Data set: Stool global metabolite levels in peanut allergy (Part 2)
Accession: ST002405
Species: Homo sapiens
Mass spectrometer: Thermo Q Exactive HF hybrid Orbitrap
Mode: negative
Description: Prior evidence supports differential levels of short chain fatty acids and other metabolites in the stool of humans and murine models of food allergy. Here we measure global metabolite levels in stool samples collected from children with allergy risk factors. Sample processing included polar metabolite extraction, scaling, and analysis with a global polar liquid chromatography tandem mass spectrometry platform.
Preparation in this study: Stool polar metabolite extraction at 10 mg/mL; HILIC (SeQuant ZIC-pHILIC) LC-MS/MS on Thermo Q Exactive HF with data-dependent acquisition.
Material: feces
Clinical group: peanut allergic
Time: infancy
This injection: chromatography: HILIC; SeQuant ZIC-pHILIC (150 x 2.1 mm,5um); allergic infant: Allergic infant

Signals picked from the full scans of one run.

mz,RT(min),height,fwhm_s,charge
157.123,9.13,1.4e5,73,-
143.034,9.13,1.2e5,28,-
206.066,9.13,1.1e5,17,-
279.072,9.13,1.0e5,35,-
371.119,9.13,6.9e4,18,-
313.114,9.13,6.8e4,12,-
189.051,9.13,6.7e4,11,-
165.019,9.13,4.9e4,20,-
371.138,9.13,4.8e4,14,-
380.137,9.13,4.5e4,10,-
166.054,9.15,2.9e5,61,-
147.066,9.15,2.8e5,16,-
372.151,9.15,2.2e5,10,-
149.077,9.15,2.1e5,8,-
336.102,9.15,1.8e5,36,1
342.119,9.15,1.4e5,19,-
402.161,9.15,1.3e5,12,-
116.093,9.15,9.8e4,11,-
343.124,9.15,9.0e4,16,-
91.039,9.15,8.9e4,10,-
111.019,9.15,8.7e4,31,-
172.024,9.15,7.1e4,13,-
276.072,9.15,6.3e4,12,-
162.048,9.15,6.2e4,10,-
129.055,9.15,5.9e4,16,-
394.146,9.15,5.2e4,8,-
515.161,9.15,5.2e4,14,-
117.018,9.15,5.2e4,23,-
114.935,9.15,4.6e4,46,-
329.109,9.18,2.4e5,15,-
131.034,9.18,1.2e5,17,-
115.076,9.18,1.0e5,30,-
142.050,9.18,9.1e4,16,-
388.146,9.18,7.1e4,15,-
256.094,9.18,6.8e4,7,-
357.103,9.18,6.8e4,17,-
303.072,9.18,6.5e4,16,-
85.028,9.18,6.3e4,65,-
355.104,9.18,6.2e4,11,-
360.071,9.18,4.9e4,14,-
396.131,9.18,4.8e4,12,-
154.062,9.21,3.9e5,14,-
370.135,9.21,3.2e5,16,-
299.098,9.21,2.7e5,12,1
93.034,9.21,2.1e5,99,-
337.095,9.21,1.8e5,15,-
179.012,9.21,1.6e5,14,-
226.035,9.21,1.3e5,13,-
159.138,9.21,1.3e5,12,-
94.029,9.21,1.2e5,20,-
293.088,9.21,1.2e5,44,-
158.993,9.21,1.1e5,20,-
307.084,9.21,9.3e4,10,-
473.151,9.21,9.0e4,13,-
115.039,9.21,9.0e4,18,-
281.099,9.21,8.9e4,8,-
245.114,9.21,8.6e4,23,-
327.093,9.21,8.1e4,12,-
123.901,9.21,8.0e4,22,-
116.094,9.21,7.4e4,15,-
264.109,9.21,6.9e4,6,-
129.018,9.21,6.7e4,24,-
263.058,9.21,5.6e4,10,-
104.999,9.21,5.6e4,11,-
292.104,9.24,3.7e5,12,-
219.051,9.24,3.1e5,13,-
158.591,9.24,2.8e5,15,2
159.543,9.24,2.7e5,10,-
165.001,9.24,2.5e5,10,-
149.078,9.24,2.3e5,10,-
259.130,9.24,2.2e5,20,-
293.069,9.24,2.1e5,17,1
315.093,9.24,2.1e5,10,-
251.606,9.24,1.9e5,15,2
319.139,9.24,1.7e5,8,-
121.029,9.24,1.3e5,13,-
143.034,9.24,1.3e5,28,-
323.079,9.24,1.2e5,8,-
291.120,9.24,1.2e5,8,-
259.072,9.24,1.2e5,16,-
243.048,9.24,1.1e5,12,-
115.076,9.24,1.0e5,23,-
380.156,9.24,9.8e4,10,-
242.052,9.24,9.3e4,14,-
181.060,9.24,9.1e4,23,-
261.073,9.24,8.8e4,27,-
345.080,9.24,8.6e4,24,-
263.077,9.24,8.6e4,37,-
229.002,9.24,8.5e4,14,-
158.628,9.24,8.0e4,12,-
113.060,9.24,7.5e4,8,-
159.505,9.24,7.2e4,12,-
485.151,9.24,7.1e4,8,-
325.104,9.24,7.0e4,13,-
301.050,9.24,6.9e4,10,-
261.098,9.24,6.4e4,20,-
386.130,9.26,3.2e5,15,1
272.089,9.26,2.7e5,20,-
183.077,9.26,2.7e5,15,-
505.223,9.26,2.6e5,20,-
495.183,9.26,2.4e5,15,1
215.056,9.26,2.2e5,17,-
345.104,9.26,1.9e5,14,-
277.056,9.26,1.7e5,25,-
149.012,9.26,1.6e5,12,-
90.970,9.26,1.4e5,66,-
359.119,9.26,1.4e5,17,1
261.055,9.26,1.2e5,13,-
353.090,9.26,1.1e5,15,-
212.041,9.26,1.1e5,6,-
475.167,9.26,8.9e4,8,-
289.093,9.26,8.4e4,14,-
80.011,9.26,8.4e4,12,-
367.105,9.26,8.0e4,18,-
153.028,9.26,6.8e4,5,-
182.045,9.26,6.0e4,12,-
123.901,9.26,5.3e4,25,-
94.029,9.29,1.6e5,8,-
265.093,9.29,1.2e5,42,-
87.008,9.29,1.1e5,94,-
80.011,9.29,8.3e4,28,-
365.135,9.29,8.0e4,13,-
96.969,9.29,6.9e4,33,-
383.100,9.29,5.9e4,7,-
97.028,9.29,5.2e4,15,-
416.141,9.29,4.9e4,12,-
215.092,9.32,1.5e5,18,-
206.590,9.32,1.5e5,20,-
288.109,9.32,1.2e5,20,-
179.013,9.32,1.1e5,13,-
122.085,9.32,1.0e5,9,-
389.130,9.32,1.0e5,10,-
375.114,9.32,9.7e4,9,-
331.088,9.32,8.8e4,8,-
257.078,9.32,8.5e4,14,-
254.078,9.32,7.9e4,12,-
91.039,9.32,7.2e4,23,-
275.077,9.32,6.8e4,33,-
178.043,9.32,6.2e4,17,-
339.074,9.32,5.8e4,12,-
170.579,9.32,5.7e4,20,-
311.099,9.32,5.2e4,14,-
386.093,9.32,4.7e4,17,-
156.066,9.32,4.7e4,9,-
287.089,9.32,4.6e4,23,-
180.077,9.35,3.1e5,17,-
178.072,9.35,2.9e5,18,-
275.089,9.35,2.7e5,22,-
165.002,9.35,2.1e5,9,-
414.188,9.35,1.1e5,15,-
430.156,9.35,1.0e5,15,-
489.146,9.35,9.4e4,15,-
235.082,9.35,9.2e4,13,-
287.077,9.35,9.1e4,24,-
491.161,9.35,8.4e4,12,-
115.058,9.35,7.3e4,7,-
155.046,9.35,6.3e4,15,-
75.008,9.35,6.1e4,32,-
181.070,9.35,5.8e4,25,-
211.028,9.35,5.3e4,15,-
176.056,9.35,4.8e4,12,-
201.124,9.38,2.8e5,15,-
130.087,9.38,2.3e5,37,-
147.066,9.38,9.2e4,10,-
174.040,9.38,7.8e4,20,-
144.029,9.38,7.5e4,12,-
505.178,9.38,6.6e4,13,-
503.162,9.38,6.6e4,12,-
235.046,9.38,5.9e4,15,-
387.114,9.38,5.9e4,13,-
199.170,9.38,5.3e4,21,-
114.033,9.38,5.0e4,12,-
506.225,9.38,4.8e4,12,-
162.040,9.38,4.5e4,15,-
371.098,9.41,1.8e5,30,1
101.024,9.41,1.5e5,23,-
182.997,9.41,6.9e4,19,-
280.104,9.41,6.8e4,17,-
142.050,9.41,6.4e4,15,-
333.130,9.41,4.8e4,22,-
338.110,9.44,1.3e5,15,-
160.061,9.44,1.2e5,19,-
185.081,9.44,9.6e4,15,-
144.066,9.44,8.7e4,12,-
342.130,9.44,8.3e4,15,-
460.194,9.44,6.9e4,25,-
245.066,9.44,6.7e4,27,-
91.039,9.44,6.2e4,8,-
258.062,9.44,6.2e4,18,-
117.018,9.44,6.1e4,21,-
184.061,9.44,5.0e4,10,-
429.199,9.44,4.7e4,25,-
258.075,9.44,4.4e4,19,-
120.069,9.46,1.6e5,14,-
437.141,9.46,1.1e5,17,-
207.033,9.46,1.0e5,15,-
151.060,9.46,6.3e4,6,-
301.140,9.46,5.9e4,15,-
216.088,9.46,5.8e4,10,-
302.136,9.46,5.5e4,19,-
464.188,9.49,1.3e5,15,1
132.029,9.49,9.5e4,10,-
303.120,9.52,2.7e5,18,1
170.996,9.52,1.1e5,24,-
121.029,9.52,1.1e5,25,-
269.070,9.52,1.0e5,15,-
347.096,9.52,7.4e4,33,-
239.019,9.52,6.2e4,17,-
277.093,9.52,5.0e4,10,-
279.091,9.52,4.9e4,15,-
217.035,9.52,4.9e4,19,-
346.162,9.52,4.4e4,17,-
283.093,9.54,1.2e5,20,-
616.209,9.54,7.3e4,16,1
205.035,9.54,6.7e4,20,-
347.146,9.54,5.7e4,15,-
248.078,9.58,1.1e5,21,-
373.125,9.58,1.1e5,22,1
347.084,9.58,1.0e5,15,-
175.072,9.58,5.9e4,20,-
142.050,9.58,5.4e4,7,-
300.120,9.58,5.2e4,13,-
94.963,9.58,4.4e4,21,-
286.177,9.60,3.7e5,15,1
144.030,9.60,2.5e5,13,-
541.227,9.60,1.5e5,15,1
135.000,9.60,9.5e4,13,-
151.061,9.60,8.7e4,8,-
115.039,9.60,6.7e4,16,-
216.033,9.60,6.0e4,19,-
96.976,9.60,5.8e4,10,-
103.998,9.60,4.7e4,16,-
470.151,9.60,4.7e4,23,-
303.058,9.63,1.9e5,11,-
259.094,9.63,6.0e4,18,-
205.083,9.63,5.6e4,16,-
614.194,9.63,5.3e4,15,-
222.038,9.63,5.0e4,14,-
229.046,9.66,3.1e5,19,1
169.025,9.66,2.8e5,5,-
308.099,9.66,2.6e5,16,1
122.024,9.66,1.4e5,13,-
165.004,9.66,9.7e4,9,-
159.030,9.66,8.3e4,11,-
356.120,9.66,8.3e4,15,-
144.066,9.66,8.0e4,14,-
248.060,9.66,7.8e4,10,-
135.057,9.66,6.5e4,15,-
426.125,9.66,5.3e4,14,-
397.075,9.66,5.0e4,11,-
252.087,9.66,4.8e4,14,-
407.167,9.66,4.5e4,12,-
173.081,9.68,3.6e5,11,-
581.184,9.68,2.2e5,11,1
480.098,9.68,7.4e4,16,-
86.036,9.68,7.3e4,11,-
335.163,9.68,6.4e4,12,-
132.066,9.68,5.6e4,11,-
230.016,9.68,5.5e4,12,-
90.027,9.68,5.4e4,24,-
276.055,9.68,5.0e4,13,-
190.006,9.68,4.9e4,9,-
94.996,9.68,4.6e4,24,-
201.051,9.71,1.7e5,14,-
91.039,9.71,1.1e5,18,-
100.039,9.71,1.0e5,25,-
412.220,9.71,8.6e4,19,-
404.105,9.71,7.7e4,11,-
476.127,9.71,6.2e4,9,-
383.096,9.71,5.3e4,8,-
183.015,9.71,4.7e4,13,-
326.117,9.73,3.4e5,64,1
200.056,9.73,3.4e5,18,-
242.078,9.73,2.8e5,15,-
491.127,9.73,2.4e5,17,-
336.046,9.73,2.2e5,12,-
250.075,9.73,2.2e5,15,-
166.509,9.73,1.6e5,12,-
167.534,9.73,1.6e5,12,-
511.178,9.73,1.3e5,19,-
183.016,9.73,9.2e4,17,-
171.138,9.73,8.5e4,8,-
166.013,9.73,8.4e4,15,-
95.979,9.73,8.3e4,30,-
290.176,9.73,8.2e4,22,-
158.082,9.73,7.6e4,9,-
111.019,9.73,7.4e4,34,-
147.066,9.73,5.1e4,29,-
164.071,9.73,5.0e4,28,-
339.093,9.73,4.5e4,9,-
363.079,9.76,3.1e5,9,1
514.141,9.76,3.0e5,12,1
493.142,9.76,2.8e5,17,-
143.107,9.76,1.6e5,142,-
166.037,9.76,1.6e5,20,-
503.078,9.76,1.1e5,12,-
124.014,9.76,1.1e5,17,-
132.066,9.76,9.1e4,5,-
274.093,9.76,8.8e4,17,-
245.114,9.76,8.3e4,17,-
338.111,9.76,8.3e4,20,-
289.140,9.76,8.1e4,9,-
416.141,9.76,7.8e4,9,-
387.141,9.76,7.8e4,14,-
144.029,9.76,7.8e4,12,-
100.039,9.76,7.8e4,32,-
278.071,9.76,6.7e4,17,-
196.072,9.76,6.4e4,15,-
129.055,9.76,5.9e4,17,-
382.081,9.76,5.9e4,5,-
207.001,9.76,5.8e4,9,-
345.069,9.76,5.6e4,17,-
272.078,9.76,5.5e4,16,-
299.089,9.76,5.5e4,12,-
345.130,9.76,5.4e4,17,-
332.146,9.76,5.3e4,16,-
185.045,9.76,5.3e4,29,-
231.051,9.78,2.4e5,14,-
262.093,9.78,1.7e5,19,-
119.034,9.78,1.6e5,12,-
388.111,9.78,1.5e5,15,-
189.040,9.78,1.1e5,17,-
117.018,9.78,7.4e4,17,-
98.024,9.78,7.1e4,8,-
302.088,9.78,6.3e4,12,-
92.020,9.78,5.8e4,36,-
375.079,9.78,5.6e4,12,-
222.979,9.78,5.1e4,9,-
243.099,9.78,4.6e4,12,-
427.090,9.78,4.6e4,12,-
222.985,9.81,3.0e5,6,-
334.938,9.81,1.3e5,14,-
456.135,9.81,1.1e5,9,-
90.970,9.81,1.0e5,14,-
124.014,9.81,9.4e4,19,-
460.132,9.81,6.4e4,14,-
107.888,9.81,4.8e4,17,-
208.054,9.81,4.8e4,8,-
239.056,9.81,4.4e4,9,-
359.084,9.83,3.3e5,17,1
165.077,9.83,2.8e5,9,-
444.135,9.83,2.6e5,14,-
220.082,9.83,2.2e5,25,-
191.007,9.83,1.9e5,9,-
361.125,9.83,1.6e5,16,-
160.069,9.83,1.2e5,25,-
455.085,9.83,1.0e5,9,-
115.076,9.83,9.2e4,22,-
419.104,9.83,8.5e4,14,-
413.056,9.83,8.2e4,6,-
299.099,9.83,7.7e4,6,-
235.170,9.83,7.0e4,14,-
145.050,9.83,6.8e4,11,-
221.045,9.83,6.5e4,13,-
112.987,9.83,6.0e4,8,-
174.985,9.83,5.1e4,11,-
397.079,9.86,3.8e5,9,1
228.062,9.86,3.2e5,12,-
191.103,9.86,2.5e5,6,-
415.109,9.86,1.7e5,11,-
158.045,9.86,1.5e5,11,-
283.103,9.86,1.0e5,25,-
250.096,9.86,1.0e5,19,-
71.013,9.86,1.0e5,24,-
396.083,9.86,9.5e4,8,-
311.099,9.86,9.4e4,14,-
322.114,9.86,8.7e4,88,-
147.029,9.86,8.7e4,11,-
343.089,9.86,7.5e4,9,-
291.066,9.86,7.4e4,16,-
516.158,9.86,7.1e4,9,-
369.084,9.86,7.1e4,13,-
535.153,9.86,6.3e4,8,-
549.168,9.86,5.7e4,6,-
316.151,9.86,5.5e4,16,-
423.095,9.86,5.3e4,8,-
96.232,9.86,4.5e4,9,-
547.151,9.86,4.5e4,22,-
223.107,9.89,2.6e5,11,-
222.986,9.89,2.6e5,8,-
163.024,9.89,1.8e5,14,-
101.060,9.89,1.5e5,8,-
245.028,9.89,1.2e5,16,-
197.067,9.89,1.2e5,13,-
259.046,9.89,1.0e5,45,-
87.008,9.89,9.5e4,33,-
213.088,9.89,8.3e4,12,-
364.094,9.89,7.3e4,5,-
312.131,9.89,6.5e4,8,-
413.071,9.89,6.3e4,6,-
254.052,9.89,5.8e4,11,-
96.975,9.89,5.7e4,19,-
258.182,9.89,5.3e4,8,-
154.061,9.89,5.0e4,8,-
383.119,9.91,2.5e5,12,-
365.090,9.91,2.2e5,11,-
93.033,9.91,1.6e5,9,-
412.146,9.91,1.6e5,16,-
338.078,9.91,1.5e5,11,-
222.070,9.91,1.0e5,33,-
